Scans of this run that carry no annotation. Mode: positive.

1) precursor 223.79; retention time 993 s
<pre>
205.1063|100
191.0837|39
163.0158|38
206.0872|26
148.8878|23
177.0236|15
173.0768|13
138.9035|10
165.0149|10
181.0722|10
195.1715|8
182.8153|7
179.1281|7
187.1253|6
196.0862|6
164.1434|6
192.1093|5
121.0640|5
109.0698|5
178.1189|5
167.0219|4
208.9603|4
</pre>

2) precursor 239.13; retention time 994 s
<pre>
179.0999|100
220.9049|55
203.1424|4
163.1151|3
193.0388|3
197.0220|3
211.1205|2
123.0317|1
136.9838|1
181.0265|1
</pre>

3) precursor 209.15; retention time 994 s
<pre>
191.0682|100
173.0620|12
163.1270|12
148.9970|10
181.0284|8
167.1279|8
153.1583|7
192.0000|7
109.0301|6
139.0694|6
165.1494|4
95.0429|3
150.9686|3
121.0468|2
194.0471|2
166.0684|2
177.1211|2
147.1255|2
126.9957|2
133.0338|2
126.0306|2
137.1556|2
</pre>

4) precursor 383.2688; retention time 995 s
<pre>
365.1380|100
192.1024|84
347.0400|27
366.0994|15
323.0471|12
337.1322|8
325.2403|7
293.0423|5
319.1529|4
351.1547|4
181.1573|4
348.0457|4
195.0792|4
239.0977|4
287.0187|4
269.1215|3
267.3292|3
367.3624|3
339.0486|3
309.1448|3
225.2104|3
270.0633|2
</pre>

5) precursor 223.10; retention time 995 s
<pre>
205.0183|100
148.9051|53
162.9890|34
191.0772|21
177.0726|18
139.0667|11
181.1188|9
172.9802|6
187.1724|6
195.0495|6
204.1743|6
165.0878|6
85.0051|4
167.0176|4
148.0081|4
179.0434|4
122.9221|3
178.0085|2
206.2059|2
180.1304|2
171.9506|2
135.0257|2
</pre>

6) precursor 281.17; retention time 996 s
<pre>
263.1224|100
245.1120|15
235.1278|13
221.1101|10
253.1656|7
237.1091|6
207.0652|6
248.9907|6
193.2042|4
167.1985|3
227.0096|3
205.1615|3
223.1038|3
220.2394|3
239.1405|2
225.1901|2
266.8789|2
217.0483|2
219.2059|2
153.1280|2
199.1317|2
183.0917|2
</pre>

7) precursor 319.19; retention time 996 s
<pre>
301.0834|100
273.1548|19
283.0153|11
259.0619|9
245.0353|7
291.0971|6
261.2347|5
255.1112|5
143.9663|5
117.8797|4
275.0987|3
230.9184|3
257.0740|3
219.1014|3
185.1208|2
241.2268|2
247.2554|2
172.9607|2
227.2040|2
235.0393|2
239.1987|2
233.1661|2
</pre>

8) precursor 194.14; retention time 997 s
<pre>
119.9545|100
120.9581|58
118.9826|37
176.0739|10
166.0740|4
152.9401|3
177.0459|3
152.1181|2
148.1232|2
135.0935|2
72.0533|2
100.9422|1
99.9523|1
179.1021|1
72.9204|1
</pre>

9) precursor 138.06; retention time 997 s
<pre>
95.9080|100
110.0264|96
109.1306|41
120.0495|40
120.9484|35
93.9169|12
69.0097|7
108.1206|7
123.1122|4
110.9480|4
68.0833|2
</pre>

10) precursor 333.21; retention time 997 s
<pre>
315.1587|100
269.1566|22
287.1737|21
297.0966|14
273.0958|7
304.9295|5
251.1703|4
289.2184|4
275.1462|4
241.1605|3
271.1656|3
316.1154|3
277.2049|3
233.1487|3
199.1677|3
257.1617|3
291.0787|2
235.1414|2
255.1790|2
205.1550|2
200.9387|2
243.2791|2
</pre>

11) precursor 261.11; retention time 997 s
<pre>
243.0890|100
203.1087|24
233.2147|17
215.0284|17
219.0968|16
201.0532|11
217.0548|9
225.0544|6
190.8542|6
173.0907|5
242.1629|5
228.9893|5
187.0062|4
218.1629|3
199.1639|3
177.1008|3
231.2383|2
171.0108|2
196.9391|2
216.1843|2
161.1830|2
193.0174|2
</pre>

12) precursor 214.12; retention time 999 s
<pre>
196.0152|100
214.1172|80
167.9844|20
186.0617|17
197.2024|16
172.9135|15
157.9913|13
172.0961|13
179.0097|12
142.0293|7
138.0741|7
193.0377|6
140.0975|5
155.1370|4
127.0854|4
178.0521|4
153.8578|3
125.9739|3
150.0609|3
82.9802|3
182.1185|3
153.1633|2
</pre>

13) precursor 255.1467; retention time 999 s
<pre>
237.0554|100
209.0342|15
227.0460|12
213.0799|9
195.1354|8
219.2036|8
197.0357|6
211.0349|5
195.8860|5
183.1941|4
177.0003|4
199.0215|4
180.9573|4
222.1584|4
238.0593|3
223.2226|3
179.0185|3
205.1395|3
161.0257|2
184.9388|2
167.0355|2
136.9117|2
</pre>

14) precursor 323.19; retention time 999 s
<pre>
305.0405|100
287.1634|19
277.1261|17
263.1652|10
295.2907|8
259.2439|8
205.1111|5
261.2633|5
249.0692|4
279.0053|4
177.2021|4
265.2015|4
235.0493|4
196.1146|4
195.0994|4
291.2168|4
251.3100|3
250.2791|3
262.0309|3
281.0504|3
207.2582|3
225.2149|3
</pre>

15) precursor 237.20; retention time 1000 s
<pre>
219.0261|100
191.1207|24
209.0387|18
192.1724|13
177.0561|10
201.2240|10
195.0603|8
181.0202|8
179.0436|7
219.9971|6
173.0209|5
175.0809|5
180.1497|5
177.9565|5
205.1367|4
163.0404|4
206.9589|4
193.1347|4
136.8553|3
222.0367|3
159.0685|2
123.0831|2
</pre>

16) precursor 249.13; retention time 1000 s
<pre>
231.0743|100
200.0900|80
205.0223|60
193.0118|48
202.9957|23
189.0732|15
177.0560|14
199.1613|12
221.1194|9
213.1527|7
207.0823|6
190.9710|6
219.0858|5
187.0401|4
149.1368|4
146.8982|3
151.1004|3
185.0958|3
165.0456|3
175.0155|3
179.1622|3
118.9420|3
</pre>

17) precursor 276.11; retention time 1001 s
<pre>
258.0867|100
248.2239|17
134.0636|15
230.1141|15
234.1246|9
244.0717|9
216.1577|7
240.2757|6
232.0896|6
257.2637|5
217.1592|5
199.0774|5
258.8991|5
188.1495|5
246.1565|4
206.2570|4
204.2187|4
229.1211|4
231.1664|3
186.1931|3
174.1356|3
168.1124|3
</pre>

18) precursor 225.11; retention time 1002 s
<pre>
165.0139|100
206.9991|79
163.9703|79
206.0797|49
178.9896|35
163.0524|26
178.0399|23
172.1165|13
173.0901|12
177.0035|5
153.0164|5
151.1532|3
182.9989|3
204.9987|3
209.9979|3
189.1734|3
171.1655|3
174.0254|3
197.0741|3
152.0262|2
167.0678|2
108.9967|1
</pre>

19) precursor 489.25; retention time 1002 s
<pre>
471.1298|100
267.0244|48
453.0865|21
249.1268|17
470.2210|14
472.1297|12
443.0716|10
435.1032|7
425.2331|6
223.0840|5
361.0983|5
177.0860|5
389.1205|4
445.0749|4
457.0999|3
431.2095|3
409.3336|3
343.1011|3
407.1794|3
424.7234|3
454.2710|2
365.1801|2
</pre>

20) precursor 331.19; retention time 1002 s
<pre>
313.0950|100
295.1569|48
203.0427|19
285.1345|14
267.0890|14
271.0616|6
287.1017|5
245.2237|4
277.3186|4
213.1072|3
303.1203|3
243.1253|3
239.2123|3
249.2751|3
273.2381|3
269.3077|3
289.1773|3
314.2419|3
253.1919|2
233.1280|2
275.1661|2
230.9921|2
</pre>

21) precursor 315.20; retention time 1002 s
<pre>
297.1108|100
269.1215|15
279.1438|10
255.1705|9
287.1315|8
251.0799|7
273.2176|6
227.0981|5
271.2399|5
241.0486|4
259.2368|4
298.1239|4
261.2018|3
185.0604|3
183.0744|3
236.9381|3
253.0391|3
189.2300|3
146.9382|3
215.0599|3
209.1473|3
225.2049|3
</pre>

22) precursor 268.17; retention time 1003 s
<pre>
250.0679|100
251.1209|25
223.0839|24
208.0837|4
222.1116|4
240.1658|3
206.1657|3
232.1152|3
219.2464|2
253.1872|2
201.1082|2
224.1586|2
160.1421|1
207.1975|1
226.1935|1
140.1050|1
183.0302|1
254.3002|1
176.1285|1
191.1744|1
</pre>

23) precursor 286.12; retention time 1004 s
<pre>
268.0125|100
269.1177|42
258.1357|29
240.0173|22
267.1477|19
241.1509|18
250.0838|18
167.0047|14
271.2668|10
227.0737|8
239.1526|7
244.0263|7
210.0255|7
257.1943|7
224.2398|6
180.2142|6
229.2522|6
184.1003|6
211.2427|6
230.0327|6
226.1917|6
223.2501|5
</pre>

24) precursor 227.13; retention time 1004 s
<pre>
209.0364|100
165.0544|14
167.1248|12
180.9984|12
199.0838|10
183.1763|7
171.1647|6
123.1503|6
168.0807|6
185.0537|5
124.8493|5
212.1069|4
191.1523|4
195.1342|3
166.0041|3
169.0712|3
179.1062|3
99.0441|3
126.9493|3
210.0875|2
94.9672|2
101.0830|2
</pre>

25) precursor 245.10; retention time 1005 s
<pre>
227.1460|100
203.1042|42
217.0879|26
199.0897|19
185.1310|18
189.2319|12
226.1102|10
161.0215|9
209.0248|8
201.1780|8
175.1748|6
159.0218|5
171.0701|5
200.0822|4
187.1468|4
177.0890|4
230.2173|4
157.0035|3
173.1909|3
181.1465|3
215.1334|3
224.7436|3
</pre>

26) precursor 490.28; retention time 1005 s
<pre>
472.0658|100
473.0840|61
454.2718|25
471.1903|24
455.0235|17
445.1874|15
444.1884|12
432.2509|12
426.3218|11
428.2348|10
363.3548|8
250.2404|8
266.9946|7
453.1290|7
458.1793|5
321.0887|5
402.2231|5
423.3946|5
440.1404|5
362.2849|4
268.1982|4
348.3465|4
</pre>

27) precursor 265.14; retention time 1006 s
<pre>
247.0708|100
219.0004|27
229.0987|14
204.9481|11
221.1283|11
237.2395|9
207.0152|9
223.0684|7
247.9700|5
187.1026|4
191.0879|4
203.0764|4
201.2069|4
233.1705|3
195.2187|3
206.1241|3
250.1205|3
163.1337|3
181.0806|2
204.0668|2
209.0504|2
161.1593|2
</pre>

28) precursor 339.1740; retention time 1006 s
<pre>
324.2110|100
321.1349|34
325.1989|21
293.0865|6
309.1443|6
303.1325|5
296.0804|4
323.0970|4
297.2113|4
310.1764|3
311.0913|3
236.2125|3
307.2067|3
322.1660|2
219.0930|2
279.0448|2
275.0240|2
306.2035|2
104.9018|2
320.2109|2
295.2847|1
247.2894|1
</pre>

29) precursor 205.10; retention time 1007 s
<pre>
177.0460|100
163.0196|53
187.0477|16
172.0717|16
159.0441|4
148.9442|3
171.1095|3
134.9809|2
144.9788|2
126.9147|2
161.1394|2
146.8854|2
137.0181|2
187.8641|2
169.1276|1
139.0471|1
162.0990|1
120.9831|1
190.0801|1
</pre>

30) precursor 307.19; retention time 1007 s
<pre>
289.1605|100
261.1042|21
271.0706|17
247.1095|8
243.1072|6
290.0891|5
245.0552|5
265.1322|5
229.2400|4
261.9227|4
263.1278|4
169.0298|4
223.0499|3
279.2706|3
219.0365|3
134.1346|3
233.1525|3
275.1252|2
201.0786|2
248.0616|2
179.0518|2
180.1880|2
</pre>

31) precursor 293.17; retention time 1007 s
<pre>
275.1334|100
247.0185|17
219.0650|12
257.0355|11
265.0836|8
276.0444|5
220.2036|5
233.0059|5
215.0491|5
229.1518|5
236.8997|4
261.0384|3
191.0708|3
232.1510|3
231.0985|3
221.1708|3
248.9524|3
205.1298|3
251.1483|3
193.0305|2
234.9534|2
247.9622|2
</pre>

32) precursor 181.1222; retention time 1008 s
<pre>
134.9921|100
163.0200|96
145.0372|20
138.9599|19
107.0221|18
94.9940|15
121.0127|14
123.0003|9
153.0499|6
124.9862|5
136.9869|5
118.9741|4
81.0318|3
166.0102|3
93.0344|2
164.0359|2
108.9578|2
110.8873|1
135.9367|1
</pre>

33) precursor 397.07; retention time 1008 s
<pre>
379.0180|100
252.0703|41
164.0430|37
251.0650|18
361.0478|15
351.1119|14
276.0760|12
378.2447|11
178.0240|6
235.1508|5
380.0651|5
353.1980|5
333.0985|4
352.1121|4
270.1825|4
273.0188|4
234.1349|3
257.9716|3
336.1595|3
337.0670|3
159.1811|3
375.8864|3
</pre>

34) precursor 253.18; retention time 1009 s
<pre>
235.0738|100
211.0385|45
207.1719|13
225.1233|13
197.1213|12
217.1621|9
193.1509|8
146.9734|7
203.1326|6
175.1207|5
168.9958|4
165.0394|4
221.1614|4
195.0268|4
218.0897|3
236.1151|3
191.0302|3
208.0663|3
194.1321|2
153.0570|2
209.1024|2
183.0766|2
</pre>

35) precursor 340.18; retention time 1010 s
<pre>
324.1227|100
325.1599|45
323.1400|23
322.0882|15
326.2314|6
309.2270|6
296.2628|4
310.1961|4
294.1140|3
294.9614|3
305.0617|3
267.0936|3
297.1178|2
298.2014|2
304.1946|2
269.2743|2
321.1073|2
306.3318|2
219.2270|2
311.1269|2
104.9217|1
255.1294|1
</pre>

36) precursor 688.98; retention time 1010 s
<pre>
671.1429|100
670.2269|84
653.1021|26
522.3133|20
651.9807|13
625.3019|12
645.2049|11
644.4378|9
627.4615|8
628.2537|8
635.1812|7
680.2376|7
647.1328|7
657.3078|6
523.3128|5
608.1831|5
583.3721|5
204.0843|5
343.3450|5
578.7646|5
497.4939|4
560.9739|4
</pre>

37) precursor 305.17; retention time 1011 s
<pre>
287.0538|100
259.0655|12
277.0563|11
269.1157|10
245.0488|10
205.1263|8
261.1380|5
247.2039|5
262.9939|4
240.8976|4
288.3378|4
243.1007|3
173.0556|3
199.1302|3
273.1455|3
207.0008|3
259.9421|3
286.2154|2
219.0339|2
217.2552|2
215.1108|2
231.1216|2
</pre>

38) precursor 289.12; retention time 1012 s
<pre>
271.0352|100
243.1323|18
253.1796|12
229.1809|10
270.1764|9
247.2070|7
233.1707|7
261.1436|4
187.0768|4
215.1593|4
225.1096|4
231.0329|3
201.1487|3
245.1873|3
173.2118|3
207.1717|3
203.2054|3
197.1790|2
244.1521|2
272.0649|2
191.0187|2
136.9446|2
</pre>

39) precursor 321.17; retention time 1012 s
<pre>
303.0470|100
275.1787|21
285.2962|13
261.1876|12
257.0497|6
293.1707|5
243.3089|5
277.1780|5
289.1494|4
232.1803|4
244.2823|4
247.1599|4
267.2734|3
263.1981|3
231.0170|3
303.9545|3
279.0615|3
219.0521|3
245.2292|3
223.1787|3
179.0314|2
205.2025|2
</pre>

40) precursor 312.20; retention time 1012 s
<pre>
294.1644|100
266.9976|53
295.0143|35
284.1161|15
276.0187|13
266.0333|10
277.0072|7
297.0939|6
252.2545|6
256.1303|5
224.1483|5
249.2358|4
270.1538|4
244.1699|4
163.0924|4
202.1666|4
196.1327|3
212.0905|3
270.8700|3
279.9920|3
186.2117|3
193.1574|3
</pre>

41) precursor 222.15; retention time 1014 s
<pre>
204.0165|100
148.0651|56
194.0604|31
175.9134|18
88.0892|15
180.0397|12
204.9602|12
162.0147|11
129.9617|11
178.1146|10
203.2259|8
163.9785|7
193.0228|7
102.1301|6
177.0588|6
152.0921|6
116.1326|5
132.9456|5
146.9879|5
120.1333|5
194.9898|5
192.1711|5
</pre>

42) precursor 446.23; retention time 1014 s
<pre>
428.1525|100
429.0270|47
223.0989|39
427.2469|35
224.1682|29
410.2261|18
383.1252|15
345.3134|14
401.0678|14
402.0997|13
409.2131|9
418.1664|8
400.0251|8
385.9484|7
382.4484|7
411.2409|7
403.2174|7
346.3245|7
414.1251|6
329.2924|6
399.2878|6
318.9971|5
</pre>

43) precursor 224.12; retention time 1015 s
<pre>
163.0009|100
205.0524|48
164.0059|37
206.0577|31
176.9612|28
178.0520|13
172.0199|11
150.9946|5
173.0939|5
171.1125|2
152.0606|2
</pre>

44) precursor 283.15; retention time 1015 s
<pre>
265.0523|100
223.1147|65
205.0624|26
237.1835|12
255.2037|11
247.2605|11
266.1393|7
241.1128|6
239.2577|6
219.2116|6
251.0882|6
134.1606|4
211.1544|4
209.2230|4
174.9829|3
225.1340|3
125.0386|3
229.2184|2
169.0280|2
224.1855|2
189.1138|2
215.1334|2
</pre>

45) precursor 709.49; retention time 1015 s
<pre>
691.1632|100
673.2117|36
692.2069|17
443.1008|11
665.7224|10
663.9901|10
441.0558|7
313.3723|7
413.0230|6
627.3358|6
637.5549|6
537.4107|5
289.0687|5
580.7477|4
663.2371|4
612.9207|4
539.2630|4
629.2311|4
525.5076|4
307.0301|4
359.0032|4
655.5038|4
</pre>

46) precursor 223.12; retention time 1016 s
<pre>
162.9902|100
205.0488|56
176.9787|30
172.0210|10
151.0331|4
171.0642|2
139.0301|1
</pre>

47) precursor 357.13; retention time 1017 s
<pre>
339.0934|100
232.1014|28
231.0594|17
321.0980|9
311.1216|6
338.1573|4
311.9951|3
293.0411|3
329.2841|2
225.2276|2
339.9680|2
297.1962|1
295.1821|1
315.0400|1
187.0677|1
</pre>

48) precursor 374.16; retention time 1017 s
<pre>
357.0583|100
339.0442|69
356.1614|40
355.2084|23
328.2124|6
327.0960|5
321.1836|5
329.2066|5
230.9489|4
338.2003|3
314.0362|3
311.2266|2
317.0611|2
330.1798|2
342.2616|2
332.1960|2
233.1452|2
289.1103|2
313.1479|1
267.1347|1
315.1242|1
285.9012|1
</pre>

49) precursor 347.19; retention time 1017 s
<pre>
329.0266|100
301.2179|21
311.0905|15
283.1742|8
287.1359|7
285.1511|6
319.1043|6
330.1193|5
265.2006|5
219.0482|5
214.1739|4
247.1473|3
273.0385|3
303.0922|3
255.2448|3
201.0566|3
289.2031|2
309.0931|2
305.1113|2
229.1008|2
302.0368|2
315.2701|2
</pre>

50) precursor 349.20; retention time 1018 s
<pre>
331.0948|100
303.1739|13
313.1857|13
321.1860|6
285.0349|5
305.2154|4
291.3254|4
289.0814|4
287.0440|4
332.2958|4
221.1674|4
317.2212|3
257.0625|3
293.0505|3
249.0974|2
263.1290|2
273.0328|2
260.8678|2
275.0406|2
307.3067|2
295.1156|2
167.0374|2
</pre>

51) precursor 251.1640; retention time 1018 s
<pre>
233.0703|100
191.0192|20
215.0950|15
205.1084|14
187.1005|7
207.1522|7
195.2029|7
209.1867|5
173.1069|5
109.0631|5
189.0352|5
179.0360|4
223.1159|3
177.0858|3
123.0352|3
163.1037|3
193.1071|3
201.0913|3
181.0343|2
148.9178|2
151.0571|2
234.0781|2
</pre>

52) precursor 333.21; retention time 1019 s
<pre>
315.0638|100
297.1539|25
287.1122|18
269.1791|6
288.1318|6
273.2739|6
271.2540|5
289.0228|5
305.1327|4
259.0516|4
255.2256|3
247.1921|3
301.1516|3
251.0852|3
275.1555|3
303.0405|3
231.0181|2
165.1017|2
233.1454|2
257.1385|2
227.1879|2
245.0490|2
</pre>

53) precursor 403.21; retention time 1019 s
<pre>
385.1051|100
357.1393|16
367.2282|8
359.1960|5
386.2602|4
275.1666|4
339.2023|4
343.1405|4
331.1186|4
371.1025|3
349.2196|3
358.1662|2
287.2590|2
321.1790|2
311.0777|2
271.1914|2
329.1553|2
374.2818|2
344.1305|2
341.1273|2
253.3084|2
257.0103|2
</pre>

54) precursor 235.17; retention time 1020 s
<pre>
217.0728|100
191.0474|17
175.0621|11
189.2086|11
193.0257|10
179.0359|9
199.1509|6
207.1448|6
160.9177|4
177.1406|3
164.9697|3
203.0461|3
146.9861|3
173.1622|3
145.1364|2
133.0392|2
163.0972|2
217.9538|2
159.1816|2
151.1324|1
108.9499|1
120.9958|1
</pre>

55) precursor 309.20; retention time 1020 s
<pre>
291.0652|100
273.2020|14
263.1503|14
265.0387|7
290.0621|5
249.0747|5
245.0249|5
291.9976|4
235.1562|3
195.0022|3
267.1226|3
281.0589|3
247.1913|3
181.1482|3
193.0399|3
231.0240|2
221.2412|2
266.2277|2
279.0652|2
237.2919|2
264.0069|2
163.1711|2
</pre>

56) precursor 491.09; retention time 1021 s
<pre>
473.0473|100
472.2699|15
455.0196|13
444.9825|11
427.1761|8
429.1126|6
363.1928|5
437.2215|5
345.1142|4
447.2290|4
454.2712|3
431.3129|3
474.0676|2
309.1419|2
446.1442|2
364.2540|2
417.4243|2
376.1519|2
458.2478|2
327.3719|2
482.2226|2
413.0966|2
</pre>

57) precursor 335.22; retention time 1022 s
<pre>
317.0705|100
299.0976|19
289.1006|13
220.9073|12
271.3029|8
275.1758|6
281.2737|5
291.2900|5
247.2056|4
303.0813|3
273.1035|3
276.9789|3
261.0974|3
253.2796|3
306.9832|3
290.0336|3
318.0557|3
213.1767|3
245.1754|2
257.0625|2
189.0659|2
208.1848|2
</pre>

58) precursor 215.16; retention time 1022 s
<pre>
197.0409|100
179.0077|17
186.9831|15
120.9550|11
172.8936|10
169.1735|8
170.9907|4
145.1596|4
154.9700|3
158.9904|3
161.0028|2
119.1302|2
126.0208|2
155.9652|2
164.9142|2
198.0253|1
174.1477|1
113.0055|1
130.9716|1
133.1069|1
95.0495|1
</pre>

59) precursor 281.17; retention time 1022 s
<pre>
263.1194|100
235.1015|18
245.0344|15
237.0617|6
221.0035|6
211.0023|5
253.0825|5
239.2307|5
207.0511|5
217.2736|5
249.2573|4
219.1131|4
223.0804|3
264.2128|3
182.9218|3
197.0189|2
201.1796|2
193.1305|2
225.1806|2
174.9881|2
205.1608|2
209.1186|2
</pre>

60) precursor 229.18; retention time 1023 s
<pre>
193.1011|100
211.1233|97
175.1538|27
201.0997|14
187.0388|7
183.0779|6
185.0851|5
212.0292|3
173.0954|3
170.0329|3
146.9586|2
151.0602|2
131.0105|2
137.0339|2
95.0704|2
154.9277|2
170.9406|2
97.0725|2
134.9256|2
145.0140|1
114.9587|1
127.0879|1
</pre>

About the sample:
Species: Spheciospongia vesparium
Acquired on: 7T LTQ FT Ultra, Thermo Fisher Scientific
Method: reverse phase LC, positive ESI, FT-ICR
Setting: near-shore hard bottom reef
Material: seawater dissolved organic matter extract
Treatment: exhalent seawater
Dataset: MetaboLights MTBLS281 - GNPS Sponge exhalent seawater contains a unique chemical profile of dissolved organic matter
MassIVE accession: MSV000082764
